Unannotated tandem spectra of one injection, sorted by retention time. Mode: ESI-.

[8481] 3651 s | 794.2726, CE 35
peak(375.1083, 50) | peak(452.2918, 77) | peak(485.9191, 91) | peak(504.2200, 201) | peak(538.3113, 64) | peak(580.2812, 77) | peak(649.3749, 63) | peak(667.2747, 290) | peak(709.4264, 58) | peak(734.3245, 90) | peak(752.4100, 88) | peak(760.3253, 74) | peak(777.7217, 357) | peak(778.4512, 999)

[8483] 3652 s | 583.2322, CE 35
peak(208.8031, 36) | peak(225.1128, 168) | peak(253.0323, 999) | peak(271.1169, 331) | peak(272.1345, 38) | peak(306.1088, 122) | peak(307.2767, 45) | peak(454.1150, 40) | peak(499.1486, 37) | peak(538.4142, 42) | peak(539.3951, 58) | peak(565.2021, 116)

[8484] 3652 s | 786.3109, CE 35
peak(272.1448, 71) | peak(306.1682, 725) | peak(307.2307, 389) | peak(308.2578, 391) | peak(315.2334, 129) | peak(316.2109, 67) | peak(562.1584, 190) | peak(636.2497, 226) | peak(637.3389, 736) | peak(638.3580, 999) | peak(724.7470, 123) | peak(742.4064, 70) | peak(755.5573, 74) | peak(756.1782, 338)

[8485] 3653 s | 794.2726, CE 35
peak(375.0903, 147) | peak(435.2814, 117) | peak(452.2384, 225) | peak(472.2972, 316) | peak(503.7012, 265) | peak(504.3242, 349) | peak(505.4070, 211) | peak(578.3621, 119) | peak(665.3687, 232) | peak(666.3892, 292) | peak(750.2809, 254) | peak(751.3766, 443) | peak(776.2976, 564) | peak(777.4171, 999)

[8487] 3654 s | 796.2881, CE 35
peak(254.1373, 45) | peak(323.1756, 33) | peak(383.2822, 40) | peak(452.1932, 65) | peak(470.2046, 49) | peak(486.2726, 52) | peak(504.2993, 93) | peak(666.6609, 33) | peak(667.3304, 180) | peak(709.2912, 62) | peak(734.4002, 100) | peak(752.3649, 63) | peak(760.3201, 68) | peak(778.2468, 999)

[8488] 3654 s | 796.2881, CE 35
peak(254.1381, 67) | peak(416.9604, 52) | peak(452.2456, 81) | peak(504.5199, 93) | peak(580.3398, 64) | peak(667.3453, 176) | peak(668.3712, 189) | peak(709.2888, 55) | peak(710.3079, 62) | peak(734.2578, 96) | peak(735.4785, 129) | peak(761.3136, 94) | peak(778.2951, 827) | peak(779.3337, 999)

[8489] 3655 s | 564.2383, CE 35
peak(178.9855, 72) | peak(210.0079, 50) | peak(254.1761, 192) | peak(272.1347, 495) | peak(273.1033, 52) | peak(287.9611, 60) | peak(306.1414, 999) | peak(380.2761, 88) | peak(470.4028, 71) | peak(505.3895, 31) | peak(522.3571, 45) | peak(548.3912, 142)

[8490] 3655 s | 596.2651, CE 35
peak(210.1280, 98) | peak(254.2333, 245) | peak(272.1565, 810) | peak(274.2095, 60) | peak(306.2054, 230) | peak(321.0908, 50) | peak(322.3129, 91) | peak(323.2026, 202) | peak(435.2579, 69) | peak(533.1487, 70) | peak(545.8190, 50) | peak(562.4554, 74) | peak(564.3748, 999) | peak(578.3560, 267)

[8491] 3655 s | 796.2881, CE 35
peak(254.1039, 61) | peak(452.3498, 57) | peak(470.2831, 50) | peak(486.2411, 181) | peak(504.2306, 309) | peak(538.2906, 83) | peak(540.0000, 43) | peak(667.9832, 40) | peak(669.4955, 114) | peak(736.4501, 85) | peak(746.4299, 68) | peak(764.0633, 41) | peak(779.2641, 260) | peak(780.3949, 999)

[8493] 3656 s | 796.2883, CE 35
peak(254.1410, 57) | peak(452.1818, 63) | peak(470.1702, 49) | peak(486.2695, 51) | peak(504.3443, 71) | peak(580.1387, 65) | peak(667.2911, 155) | peak(668.4102, 90) | peak(709.3854, 59) | peak(734.3571, 78) | peak(735.5059, 56) | peak(761.3936, 54) | peak(778.2903, 999) | peak(779.3226, 458)

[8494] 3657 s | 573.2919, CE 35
peak(369.2607, 53) | peak(497.3798, 999) | peak(541.3356, 44)

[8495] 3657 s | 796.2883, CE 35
peak(254.1350, 95) | peak(383.1645, 62) | peak(452.1817, 59) | peak(470.1974, 61) | peak(486.2487, 97) | peak(504.2636, 229) | peak(538.2425, 62) | peak(668.3841, 148) | peak(669.4272, 132) | peak(710.4020, 69) | peak(736.3573, 79) | peak(762.2476, 71) | peak(779.3241, 999) | peak(780.4333, 946)

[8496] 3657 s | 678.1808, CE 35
peak(221.2561, 35) | peak(223.2360, 47) | peak(254.1788, 44) | peak(272.0601, 116) | peak(303.1100, 529) | peak(306.1712, 999) | peak(374.3522, 209) | peak(479.2778, 100) | peak(598.3311, 446) | peak(631.8588, 69) | peak(633.7264, 59) | peak(634.4892, 44) | peak(659.4760, 53) | peak(660.2565, 189)

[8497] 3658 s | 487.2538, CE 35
peak(145.0131, 39) | peak(291.2567, 63) | peak(325.2209, 72) | peak(358.2342, 56) | peak(363.4002, 58) | peak(381.2853, 64) | peak(386.2751, 37) | peak(395.2586, 40) | peak(415.6856, 34) | peak(419.2828, 56) | peak(441.1713, 999) | peak(442.1826, 54) | peak(443.1695, 69) | peak(469.3524, 180)

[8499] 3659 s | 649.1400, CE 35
peak(433.0880, 37) | peak(477.2563, 64) | peak(569.3977, 31) | peak(603.3869, 64) | peak(605.2325, 999) | peak(613.1561, 51) | peak(631.2471, 116)

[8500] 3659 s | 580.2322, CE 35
peak(254.0883, 183) | peak(272.0751, 337) | peak(304.0776, 100) | peak(306.2382, 174) | peak(307.1701, 180) | peak(320.0830, 313) | peak(462.4612, 41) | peak(484.4388, 304) | peak(502.0199, 46) | peak(518.2432, 439) | peak(532.7756, 62) | peak(536.2511, 999) | peak(548.3157, 139) | peak(562.2750, 266)

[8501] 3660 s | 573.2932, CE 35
peak(369.2642, 84) | peak(497.3802, 999) | peak(541.3544, 72)

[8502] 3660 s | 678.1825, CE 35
peak(254.2716, 58) | peak(272.0591, 79) | peak(288.0518, 36) | peak(303.1923, 630) | peak(306.1263, 999) | peak(371.0140, 36) | peak(374.3008, 110) | peak(405.1357, 36) | peak(526.1961, 42) | peak(564.2787, 64) | peak(590.3208, 45) | peak(598.2302, 543) | peak(631.8600, 68) | peak(660.1772, 195)

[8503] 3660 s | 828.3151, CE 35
peak(357.3514, 65) | peak(383.1906, 50) | peak(452.3362, 75) | peak(470.1821, 47) | peak(630.4095, 50) | peak(676.3505, 41) | peak(699.2607, 112) | peak(741.3997, 75) | peak(766.4477, 118) | peak(784.4293, 57) | peak(792.1800, 67) | peak(795.2958, 48) | peak(796.4970, 63) | peak(810.2996, 999)

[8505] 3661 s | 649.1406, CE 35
peak(311.2961, 65) | peak(448.3787, 60) | peak(495.0970, 35) | peak(549.2988, 33) | peak(603.1533, 47) | peak(605.3212, 999) | peak(630.7213, 39) | peak(631.7175, 58)

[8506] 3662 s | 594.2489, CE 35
peak(210.1170, 67) | peak(254.0712, 227) | peak(272.1166, 999) | peak(289.2147, 79) | peak(299.1697, 82) | peak(304.2894, 46) | peak(307.2049, 118) | peak(321.2119, 820) | peak(450.3284, 84) | peak(465.3362, 44) | peak(476.1325, 44) | peak(531.2265, 84) | peak(562.3281, 528) | peak(576.2784, 187)

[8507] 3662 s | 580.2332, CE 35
peak(254.1071, 342) | peak(272.1247, 524) | peak(304.1979, 201) | peak(306.0428, 259) | peak(307.2582, 410) | peak(320.1881, 999) | peak(408.3062, 92) | peak(484.3560, 383) | peak(518.3422, 350) | peak(520.4449, 107) | peak(536.2797, 851) | peak(548.4617, 559) | peak(551.5079, 109) | peak(562.4742, 210)

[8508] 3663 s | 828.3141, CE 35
peak(383.2073, 79) | peak(434.2975, 51) | peak(452.1746, 44) | peak(698.8262, 40) | peak(699.4310, 76) | peak(723.1212, 39) | peak(741.2100, 71) | peak(766.3237, 125) | peak(783.5557, 44) | peak(784.4769, 44) | peak(792.0343, 37) | peak(795.4966, 36) | peak(796.4872, 134) | peak(810.3093, 999)

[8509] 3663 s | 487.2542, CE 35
peak(144.9452, 61) | peak(200.1864, 33) | peak(318.3277, 62) | peak(381.1376, 75) | peak(415.5070, 33) | peak(441.2704, 999) | peak(442.7095, 38) | peak(443.4743, 57) | peak(451.2439, 58) | peak(452.2081, 68) | peak(469.1147, 164) | peak(470.4196, 35)

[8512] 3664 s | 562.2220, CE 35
peak(254.0766, 194) | peak(269.0610, 454) | peak(272.2087, 999) | peak(275.2888, 297) | peak(289.1768, 135) | peak(304.0906, 129) | peak(307.2812, 160) | peak(358.3581, 80) | peak(372.2440, 91) | peak(431.2698, 83) | peak(484.2957, 133) | peak(500.5117, 85) | peak(518.3542, 560) | peak(544.3227, 206)

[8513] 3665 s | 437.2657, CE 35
peak(145.0363, 108) | peak(419.2613, 999)

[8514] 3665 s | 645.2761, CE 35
peak(308.1879, 41) | peak(371.3378, 32) | peak(581.1217, 56) | peak(599.2549, 35) | peak(601.3486, 999) | peak(615.1525, 111)

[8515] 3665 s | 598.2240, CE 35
peak(178.9930, 40) | peak(254.1135, 92) | peak(270.8606, 33) | peak(271.9874, 55) | peak(273.1715, 50) | peak(288.1865, 33) | peak(306.1893, 999) | peak(527.5757, 48) | peak(554.5507, 48) | peak(565.4943, 60) | peak(566.3315, 39) | peak(580.2957, 70) | peak(589.8849, 36)

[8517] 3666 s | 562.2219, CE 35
peak(254.0227, 241) | peak(269.0949, 344) | peak(272.1802, 999) | peak(273.2681, 87) | peak(275.2551, 409) | peak(288.3610, 89) | peak(289.2673, 99) | peak(307.2304, 221) | peak(355.3967, 118) | peak(431.3063, 145) | peak(484.3968, 164) | peak(500.3315, 155) | peak(518.2346, 529) | peak(544.2398, 418)

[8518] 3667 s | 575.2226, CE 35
peak(401.2999, 999) | peak(497.4408, 71) | peak(498.3773, 589) | peak(499.4449, 173) | peak(542.3968, 32)

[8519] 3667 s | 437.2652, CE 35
peak(145.0447, 84) | peak(419.2336, 999)

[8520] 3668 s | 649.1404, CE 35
peak(216.0266, 76) | peak(442.4726, 88) | peak(481.2809, 106) | peak(503.6909, 115) | peak(572.8556, 85) | peak(578.4417, 77) | peak(586.1304, 77) | peak(590.5825, 89) | peak(604.2757, 222) | peak(605.4575, 437) | peak(606.3055, 999) | peak(612.1525, 67) | peak(631.3816, 136) | peak(632.4169, 289)

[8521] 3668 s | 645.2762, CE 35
peak(601.3730, 999) | peak(615.1415, 32)

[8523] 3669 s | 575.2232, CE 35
peak(401.3201, 999) | peak(497.7471, 79) | peak(498.4859, 346) | peak(499.4457, 89)

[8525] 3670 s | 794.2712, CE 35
peak(254.1385, 95) | peak(323.0311, 316) | peak(426.3748, 154) | peak(452.2017, 315) | peak(470.3368, 197) | peak(472.3561, 191) | peak(484.1032, 93) | peak(504.1896, 146) | peak(536.2791, 231) | peak(647.1282, 126) | peak(665.3624, 545) | peak(750.4496, 229) | peak(761.8633, 94) | peak(776.2816, 999)

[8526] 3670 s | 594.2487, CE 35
peak(254.0356, 286) | peak(272.1744, 999) | peak(273.0948, 321) | peak(290.3524, 96) | peak(321.1874, 639) | peak(336.1185, 333) | peak(337.0737, 158) | peak(418.2411, 181) | peak(442.1866, 255) | peak(465.3217, 94) | peak(533.3642, 96) | peak(551.2520, 331) | peak(576.2234, 230) | peak(577.4756, 156)

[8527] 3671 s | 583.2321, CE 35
peak(209.1315, 71) | peak(224.9682, 222) | peak(253.0086, 999) | peak(253.9935, 283) | peak(271.0765, 107) | peak(272.1242, 130) | peak(540.3345, 33) | peak(565.1230, 38) | peak(566.2150, 93)

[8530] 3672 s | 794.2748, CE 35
peak(375.1177, 99) | peak(470.1806, 100) | peak(472.2222, 147) | peak(486.2662, 175) | peak(502.0765, 99) | peak(504.2355, 258) | peak(518.3618, 152) | peak(536.1044, 232) | peak(578.4967, 101) | peak(613.3918, 111) | peak(647.1266, 112) | peak(665.3497, 228) | peak(750.4080, 188) | peak(776.3343, 999)

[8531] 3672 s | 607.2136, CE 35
peak(268.9941, 272) | peak(270.0763, 284) | peak(321.1366, 261) | peak(380.4313, 324) | peak(395.0674, 275) | peak(457.2972, 261) | peak(475.1972, 244) | peak(546.2864, 512) | peak(547.1245, 461) | peak(563.1730, 340) | peak(564.2137, 579) | peak(565.5012, 999) | peak(575.4073, 323) | peak(589.3644, 406)

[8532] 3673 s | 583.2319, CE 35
peak(166.9516, 31) | peak(225.0479, 259) | peak(253.0563, 999) | peak(254.1028, 418) | peak(271.1853, 234) | peak(272.1508, 84) | peak(540.1011, 40) | peak(565.1782, 51) | peak(566.1705, 72)

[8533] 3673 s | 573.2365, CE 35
peak(369.1792, 45) | peak(497.3660, 999) | peak(529.3668, 86) | peak(541.4355, 74) | peak(555.4078, 37)

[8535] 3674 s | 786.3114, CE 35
peak(254.2318, 52) | peak(288.1387, 57) | peak(306.0625, 316) | peak(315.3056, 172) | peak(455.7214, 34) | peak(550.0861, 44) | peak(560.3226, 97) | peak(618.3325, 54) | peak(636.3149, 999) | peak(722.3887, 71) | peak(742.1450, 61) | peak(754.2609, 287) | peak(767.6915, 59) | peak(768.4257, 38)

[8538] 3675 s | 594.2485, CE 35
peak(254.1136, 255) | peak(272.1889, 791) | peak(273.0904, 407) | peak(302.0624, 220) | peak(306.1553, 149) | peak(321.2026, 854) | peak(322.0754, 597) | peak(323.2986, 194) | peak(336.1276, 999) | peak(337.1387, 717) | peak(433.4611, 182) | peak(442.4033, 190) | peak(531.1480, 135) | peak(576.8960, 513)

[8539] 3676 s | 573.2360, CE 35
peak(369.3272, 138) | peak(469.2061, 38) | peak(497.3096, 999) | peak(527.2661, 60) | peak(529.2573, 164) | peak(541.3581, 104) | peak(554.8834, 34) | peak(555.7083, 41)

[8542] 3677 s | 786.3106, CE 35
peak(254.3099, 42) | peak(306.1628, 333) | peak(315.1246, 64) | peak(526.2621, 32) | peak(560.3030, 109) | peak(610.5075, 40) | peak(618.4601, 95) | peak(622.4157, 42) | peak(636.3667, 999) | peak(741.1113, 43) | peak(754.3146, 270) | peak(767.7722, 37)

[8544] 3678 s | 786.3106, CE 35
peak(306.1294, 482) | peak(307.0793, 327) | peak(372.2547, 102) | peak(456.2574, 243) | peak(529.1414, 134) | peak(561.6108, 177) | peak(584.4924, 122) | peak(636.6230, 352) | peak(637.5104, 999) | peak(741.3276, 260) | peak(743.3639, 203) | peak(755.0751, 370) | peak(765.0894, 186) | peak(769.6061, 208)

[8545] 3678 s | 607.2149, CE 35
peak(269.1608, 999) | peak(270.1785, 700) | peak(271.1451, 619) | peak(365.1125, 367) | peak(374.3478, 359) | peak(409.2890, 308) | peak(474.1545, 514) | peak(545.2358, 513) | peak(546.2831, 467) | peak(547.4603, 430) | peak(561.1717, 467) | peak(563.1949, 665) | peak(565.3597, 421) | peak(569.7330, 302)

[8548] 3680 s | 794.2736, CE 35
peak(502.2288, 312) | peak(504.3762, 233) | peak(518.1996, 262) | peak(519.1191, 257) | peak(536.2012, 999) | peak(537.2727, 568) | peak(631.6034, 323) | peak(632.5115, 795) | peak(633.5987, 431) | peak(665.4517, 205) | peak(750.2516, 293) | peak(751.2958, 227) | peak(776.3831, 495) | peak(777.3555, 550)

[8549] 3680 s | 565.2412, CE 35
peak(253.1243, 250) | peak(254.1494, 599) | peak(255.2222, 311) | peak(269.1613, 683) | peak(269.9175, 421) | peak(271.1169, 517) | peak(272.1696, 395) | peak(273.1567, 363) | peak(306.2445, 810) | peak(307.1634, 413) | peak(468.9819, 516) | peak(521.4030, 699) | peak(545.5903, 565) | peak(547.5068, 999)

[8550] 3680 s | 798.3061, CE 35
peak(329.2451, 76) | peak(341.2956, 89) | peak(378.2329, 137) | peak(408.3391, 82) | peak(442.3643, 109) | peak(468.1191, 86) | peak(470.2013, 233) | peak(486.2418, 258) | peak(504.3182, 900) | peak(668.4242, 126) | peak(746.4827, 92) | peak(764.1573, 175) | peak(779.3959, 346) | peak(780.4203, 999)

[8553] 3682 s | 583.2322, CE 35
peak(209.0605, 55) | peak(225.1159, 164) | peak(253.0454, 999) | peak(254.2119, 33) | peak(271.0935, 193) | peak(272.2090, 57) | peak(304.0120, 63) | peak(306.0722, 39) | peak(564.4968, 46) | peak(565.4431, 84)

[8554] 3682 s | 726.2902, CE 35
peak(254.0862, 39) | peak(272.1658, 81) | peak(288.3434, 39) | peak(306.1091, 871) | peak(358.1134, 55) | peak(360.1038, 93) | peak(376.2838, 93) | peak(378.2152, 191) | peak(450.1260, 38) | peak(468.2783, 999) | peak(564.2568, 185) | peak(636.3535, 67) | peak(707.3674, 56) | peak(708.2952, 44)

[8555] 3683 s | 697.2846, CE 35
peak(494.7209, 62) | peak(511.4310, 999) | peak(567.5531, 50) | peak(621.6099, 97) | peak(635.3511, 94) | peak(651.4631, 90) | peak(653.3395, 109) | peak(660.8049, 48) | peak(661.7550, 44) | peak(665.4821, 87) | peak(677.1174, 82) | peak(678.3365, 83) | peak(679.3251, 136) | peak(687.7863, 44)

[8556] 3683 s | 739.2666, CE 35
peak(291.1856, 127) | peak(323.3828, 105) | peak(325.1193, 104) | peak(351.1008, 94) | peak(369.3171, 130) | peak(403.2785, 865) | peak(413.2096, 135) | peak(429.2030, 166) | peak(447.2393, 999) | peak(479.2607, 103) | peak(661.4284, 174) | peak(695.2199, 136) | peak(705.2969, 449) | peak(721.3146, 689)

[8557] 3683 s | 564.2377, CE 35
peak(254.1176, 844) | peak(269.1133, 779) | peak(270.1555, 529) | peak(271.1469, 228) | peak(272.1688, 999) | peak(273.1455, 450) | peak(306.1071, 596) | peak(307.2701, 576) | peak(436.2714, 450) | peak(469.4800, 372) | peak(520.3364, 230) | peak(535.4339, 479) | peak(546.0517, 252) | peak(547.3229, 322)

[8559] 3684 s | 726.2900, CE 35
peak(254.1952, 100) | peak(272.0898, 62) | peak(288.2409, 42) | peak(306.0855, 721) | peak(358.1497, 31) | peak(360.1426, 53) | peak(376.3004, 52) | peak(378.2191, 206) | peak(449.4078, 35) | peak(450.2531, 58) | peak(468.1919, 999) | peak(564.2068, 143) | peak(636.3538, 37) | peak(708.3272, 37)

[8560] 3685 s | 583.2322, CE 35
peak(209.1085, 41) | peak(225.0730, 181) | peak(253.1339, 999) | peak(271.0927, 213) | peak(272.1281, 59) | peak(304.1882, 58) | peak(305.1421, 34) | peak(521.2361, 45) | peak(539.2060, 34) | peak(564.7859, 69) | peak(565.4161, 51)

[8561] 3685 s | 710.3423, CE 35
peak(253.9979, 340) | peak(279.3155, 297) | peak(306.0534, 630) | peak(545.4122, 511) | peak(546.2386, 565) | peak(632.4916, 277) | peak(647.9429, 326) | peak(662.4172, 340) | peak(664.0939, 598) | peak(666.5245, 961) | peak(674.2937, 324) | peak(688.3909, 351) | peak(691.6239, 572) | peak(692.5132, 999)

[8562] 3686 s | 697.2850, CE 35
peak(259.2224, 35) | peak(280.0096, 37) | peak(306.1270, 166) | peak(456.2558, 59) | peak(463.2972, 82) | peak(509.5096, 81) | peak(511.5341, 999) | peak(548.2621, 45) | peak(593.0669, 121) | peak(634.3243, 38) | peak(635.1187, 69) | peak(653.1612, 74) | peak(679.3677, 292) | peak(680.8212, 43)

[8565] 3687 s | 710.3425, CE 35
peak(306.2305, 999) | peak(403.4192, 136) | peak(418.1792, 120) | peak(448.4121, 108) | peak(450.2827, 149) | peak(545.1642, 220) | peak(546.2726, 235) | peak(597.8770, 108) | peak(622.4426, 213) | peak(650.6816, 146) | peak(665.4826, 151) | peak(675.0070, 171) | peak(691.3362, 713) | peak(692.4631, 427)

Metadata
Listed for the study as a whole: Petroselinum crispum, blank sample
Acquired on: LTQ-FT (Thermo Fisher Scientific)
Sample: tissue: root; cultivar: Paramount; treatment: cultivation shelf grown
Project: LC-MS analysis of parsley
